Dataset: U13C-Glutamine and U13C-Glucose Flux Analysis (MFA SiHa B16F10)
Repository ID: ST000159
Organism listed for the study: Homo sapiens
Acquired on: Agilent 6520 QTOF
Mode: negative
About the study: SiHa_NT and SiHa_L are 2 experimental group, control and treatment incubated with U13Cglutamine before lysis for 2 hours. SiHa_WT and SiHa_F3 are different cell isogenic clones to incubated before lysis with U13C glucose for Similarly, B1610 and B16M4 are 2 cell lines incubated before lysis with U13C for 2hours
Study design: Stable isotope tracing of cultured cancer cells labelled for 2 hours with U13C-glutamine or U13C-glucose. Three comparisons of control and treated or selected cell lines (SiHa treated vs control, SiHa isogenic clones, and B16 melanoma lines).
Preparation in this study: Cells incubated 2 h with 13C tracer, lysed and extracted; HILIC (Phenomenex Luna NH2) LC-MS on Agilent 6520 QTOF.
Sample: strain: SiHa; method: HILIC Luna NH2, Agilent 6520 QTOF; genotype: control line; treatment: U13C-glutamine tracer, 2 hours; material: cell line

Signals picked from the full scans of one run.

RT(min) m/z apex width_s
7.87 256.092 1.2e3 15
7.87 220.065 1.1e3 11
7.89 275.105 1.6e3 137
7.90 317.121 1.5e3 25
7.90 497.203 9.8e2 23
7.92 839.562 2.4e3 28
7.92 177.038 1.5e3 22
7.92 361.139 1.4e3 37
7.92 286.099 1.2e3 30
7.92 325.033 1.0e3 12
7.94 262.069 2.5e3 72
7.94 375.151 1.6e3 45
7.94 345.090 1.6e3 10
7.94 399.101 1.4e3 21
7.94 293.147 1.0e3 21
7.94 266.148 1.0e3 82
7.95 321.105 2.5e3 26
7.95 824.542 1.4e3 30
7.95 735.500 1.3e3 15
7.95 354.033 1.2e3 26
7.95 399.096 1.1e3 8
7.95 744.534 9.5e2 17
7.97 134.059 3.1e3 24
7.97 352.088 1.4e3 14
7.99 276.054 1.5e3 22
7.99 218.022 1.2e3 62
7.99 231.134 1.0e3 24
7.99 258.920 9.5e2 40
7.99 347.240 9.5e2 21
8.00 331.123 1.3e3 12
8.00 343.035 1.0e3 27
8.00 840.567 1.0e3 61
8.02 734.496 2.8e3 26
8.02 407.160 1.5e3 12
8.02 776.548 1.5e3 12
8.02 120.038 1.3e3 15
8.02 329.087 1.1e3 21
8.02 330.116 1.0e3 7
8.04 800.543 2.1e3 34
8.05 120.041 1.4e3 15
8.05 187.106 1.3e3 29
8.05 144.102 1.0e3 13
8.05 382.111 9.3e2 32
8.05 748.518 9.1e2 29
8.07 246.134 1.1e3 22
8.07 276.058 9.9e2 14
8.07 684.594 9.9e2 19
8.07 909.602 9.8e2 14
8.09 330.122 1.3e3 17
8.09 61.988 1.1e3 33
8.09 218.025 9.4e2 11
8.10 209.067 1.0e3 41
8.10 372.150 9.1e2 25
8.12 776.558 1.6e3 68
8.12 289.060 1.4e3 5
8.12 153.065 1.2e3 23
8.12 144.100 1.0e3 25
8.14 231.131 1.0e3 27
8.14 288.066 9.7e2 24
8.15 465.164 1.7e3 19
8.15 434.127 1.4e3 32
8.15 385.087 1.2e3 21
8.15 140.031 1.2e3 39
8.15 174.955 1.0e3 22
8.17 750.542 2.8e3 78
8.17 353.134 2.7e3 20
8.17 272.100 1.1e3 49
8.19 330.127 1.7e3 16
8.19 909.615 1.1e3 11
8.19 152.001 9.1e2 8
8.20 265.046 1.8e3 24
8.22 286.975 1.3e3 23
8.22 362.150 1.1e3 16
8.22 348.113 9.9e2 14
8.22 212.073 9.3e2 12
8.22 317.113 8.9e2 16
8.24 700.526 2.5e3 76
8.24 260.071 1.1e3 28
8.25 330.122 1.7e3 13
8.25 909.637 1.1e3 16
8.27 331.118 1.1e3 12
8.27 313.048 9.6e2 11
8.29 171.137 1.1e3 35
8.30 407.177 3.0e3 23
8.30 204.065 9.1e2 16
8.34 291.115 3.2e3 18
8.34 345.095 2.1e3 9
8.34 120.040 1.3e3 22
8.34 288.069 1.1e3 12
8.34 816.570 1.1e3 69
8.35 151.076 1.8e3 12
8.37 146.060 1.6e3 7
8.39 181.965 2.2e3 17
8.39 318.116 1.2e3 5
8.39 802.585 1.0e3 47
8.40 701.527 1.4e3 87
8.42 132.010 1.1e3 18
8.44 232.080 1.5e3 26
8.45 636.210 1.8e3 67
8.47 521.105 1.0e3 17
8.49 682.587 2.2e3 67
8.49 751.546 1.7e3 78
8.49 373.118 9.4e2 7
8.52 637.207 1.8e3 72
8.54 92.928 9.8e2 80
8.54 389.307 9.0e2 38
8.54 368.247 9.0e2 8
8.55 276.048 1.2e3 13
8.55 211.073 9.5e2 7
8.57 174.084 1.3e3 11
8.57 204.068 9.4e2 12
8.59 331.108 1.3e3 13
8.59 846.555 1.3e3 13
8.59 171.140 9.6e2 16
8.59 227.103 9.2e2 14
8.60 768.543 1.5e3 18
8.62 997.014 1.4e3 77
8.62 231.134 1.1e3 10
8.62 683.589 1.1e3 83
8.64 176.039 1.8e3 18
8.64 330.098 1.2e3 11
8.64 520.111 9.2e2 24
8.65 326.033 1.5e3 44
8.65 276.052 1.2e3 10
8.65 677.547 9.2e2 71
8.67 331.103 1.6e3 6
8.67 294.072 1.3e3 19
8.72 684.590 1.4e3 85
8.74 822.563 1.4e3 40
8.74 521.108 1.1e3 26
8.75 276.048 1.6e3 8
8.77 635.207 2.7e3 71
8.77 768.540 1.8e3 55
8.77 231.132 1.7e3 18
8.79 791.556 1.5e3 46
8.79 846.559 1.5e3 9
8.82 779.558 9.2e2 53
8.84 762.527 1.6e3 75
8.84 726.541 1.4e3 78
8.84 227.101 9.8e2 29
8.85 120.042 1.4e3 47
8.85 224.008 1.3e3 7
8.85 143.105 9.0e2 22
8.87 752.542 1.1e3 47
8.87 844.593 9.7e2 8
8.89 265.993 1.5e3 18
8.89 294.069 1.4e3 23
8.89 726.547 1.3e3 10
8.89 332.086 1.0e3 8
8.90 327.026 1.6e3 22
8.92 131.078 1.6e3 14
8.92 330.918 1.4e3 29
8.94 389.122 1.6e3 70
8.94 760.515 1.2e3 7
8.95 804.592 1.3e3 61
8.97 316.063 1.3e3 26
8.97 332.091 1.2e3 48
8.97 289.070 9.0e2 10
8.99 778.557 1.9e3 48
8.99 339.031 1.5e3 23
8.99 290.066 1.1e3 38
8.99 390.130 1.0e3 16
8.99 372.138 9.2e2 49
8.99 128.038 9.0e2 26
9.00 786.530 1.0e3 29
9.02 797.549 1.1e3 53
9.04 288.066 2.5e3 63
9.04 326.027 1.4e3 12
9.04 317.091 9.9e2 12
9.05 263.052 2.1e3 53
9.05 131.074 1.3e3 8
9.05 245.091 1.3e3 16
9.07 754.548 1.2e3 64
9.09 221.053 1.7e3 39
9.09 118.148 1.4e3 44
9.10 232.922 1.1e3 37
9.12 795.550 2.3e3 64
9.12 347.086 1.6e3 9
9.12 810.550 1.2e3 43
9.12 766.528 1.2e3 74
9.12 571.495 1.0e3 52
9.14 189.032 1.3e3 27
9.14 465.156 1.1e3 11
9.15 331.101 2.3e3 25
9.15 304.061 1.9e3 46
9.15 846.559 1.6e3 40
9.15 314.090 1.1e3 21
9.15 423.095 9.3e2 20
9.17 369.239 1.7e3 42
9.17 176.041 1.2e3 10
9.17 262.058 1.0e3 10
9.19 329.092 2.6e3 63
9.19 132.011 1.6e3 40
9.19 330.085 1.4e3 22
9.19 326.031 1.3e3 16
9.19 210.930 1.1e3 36
9.19 638.210 9.6e2 62
9.20 519.110 1.7e3 79
9.20 330.095 1.5e3 9
9.20 339.037 1.3e3 13
